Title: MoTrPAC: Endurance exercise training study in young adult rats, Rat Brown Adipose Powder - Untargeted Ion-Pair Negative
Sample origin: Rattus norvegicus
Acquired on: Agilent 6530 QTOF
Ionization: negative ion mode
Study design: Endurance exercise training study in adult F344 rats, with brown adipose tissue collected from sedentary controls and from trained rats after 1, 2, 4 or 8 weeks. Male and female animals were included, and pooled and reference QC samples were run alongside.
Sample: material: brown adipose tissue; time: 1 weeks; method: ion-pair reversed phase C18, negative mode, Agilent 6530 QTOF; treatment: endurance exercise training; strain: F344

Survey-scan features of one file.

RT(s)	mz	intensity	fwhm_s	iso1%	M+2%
584	678.097	5.0e3	5	18	12
584	242.047	4.6e3	5	-	-
584	464.000	3.8e3	6	-	-
584	885.042	3.4e3	5	-	-
584	548.978	2.7e3	6	-	-
585	402.997	9.4e3	6	19	-
586	504.078	3.5e3	5	-	-
587	696.144	1.3e4	15	31	10
587	442.065	1.3e4	4	-	-
587	59.015	7.5e3	14	-	-
587	184.987	6.6e3	6	-	-
587	928.060	6.1e3	6	-	-
587	457.016	6.1e3	5	27	-
587	543.083	5.5e3	4	-	-
587	137.039	4.9e3	4	-	-
587	369.277	4.7e3	8	26	-
587	849.028	4.7e3	4	-	-
587	953.103	4.5e3	5	33	-
587	1185.094	3.8e3	5	40	26
587	280.159	3.6e3	52	-	-
588	379.072	5.5e3	5	-	-
588	195.993	4.0e3	5	-	-
588	1100.166	3.8e3	4	41	-
588	124.008	3.4e3	4	-	-
588	554.090	3.3e3	3	-	-
588	282.955	3.1e3	4	-	-
588	193.171	2.8e3	18	-	-
588	381.986	2.6e3	3	-	-
588	119.036	2.4e3	9	-	-
589	477.039	3.7e3	5	-	-
589	575.006	3.7e3	4	-	-
589	961.985	3.5e3	4	-	-
589	709.112	2.8e3	5	28	-
589	539.985	2.6e3	4	-	-
590	1057.952	7.4e3	3	-	-
590	216.910	6.2e3	4	-	-
590	336.860	3.7e3	4	-	-
590	670.047	3.3e3	4	-	-
591	1001.981	7.1e3	4	31	-
591	1051.947	4.0e3	4	-	-
591	996.007	3.3e3	4	-	-
592	904.015	8.2e3	4	29	-
592	760.069	4.5e3	5	-	-
592	860.051	3.1e3	4	-	-
592	973.120	2.8e3	5	50	-
593	806.048	7.2e3	5	31	-
593	424.125	3.5e3	4	-	-
593	800.034	3.2e3	5	30	-
593	1011.182	3.0e3	7	50	-
594	662.102	1.2e4	7	31	-
594	1026.095	8.5e3	5	36	-
594	540.054	7.2e3	6	19	-
594	749.095	2.7e3	7	29	-
594	768.101	2.5e3	7	39	-
595	771.077	6.9e3	6	35	-
595	1189.114	4.8e3	5	-	-
595	545.974	4.6e3	7	-	-
595	725.097	4.6e3	7	29	-
595	360.972	2.7e3	7	-	-
596	523.990	1.3e4	6	16	-
596	1135.111	1.0e4	5	35	11
596	1089.132	5.5e3	5	36	-
596	1157.092	3.1e3	6	43	-
596	1169.099	2.9e3	6	35	28
596	973.004	2.7e3	5	-	-
597	657.059	1.1e4	7	29	-
597	594.063	1.1e4	7	20	-
597	788.001	5.4e3	6	27	17
597	441.041	4.0e3	7	-	-
597	1193.052	3.8e3	6	37	-
597	1145.167	3.7e3	5	36	-
597	637.058	3.5e3	7	-	-
597	969.099	2.8e3	5	-	-
597	905.964	2.7e3	6	-	-
597	614.927	2.4e3	9	-	-
598	532.982	1.3e4	7	19	5
598	897.016	1.2e4	6	28	10
598	530.007	4.6e3	7	-	-
598	526.967	4.5e3	6	-	-
598	1043.073	4.5e3	6	35	-
598	891.005	3.9e3	4	24	-
598	918.997	3.8e3	6	35	-
598	525.949	3.1e3	6	-	-
598	773.085	2.9e3	7	40	-
598	339.079	2.6e3	6	-	-
598	912.982	2.4e3	6	-	-
599	780.034	7.1e3	5	29	-
599	617.959	3.5e3	7	22	-
599	802.016	2.9e3	5	-	-
599	553.901	2.7e3	7	22	50
599	1003.978	2.4e3	11	26	-
600	353.004	9.1e3	6	10	-
600	376.119	6.0e3	6	15	-
600	673.970	3.0e3	8	44	52
601	640.031	8.6e3	6	25	-
601	662.013	4.3e3	6	32	-
602	405.028	7.2e3	6	-	-
602	275.997	7.0e3	6	-	-
602	297.979	4.7e3	7	-	-
602	298.070	3.8e3	5	-	-
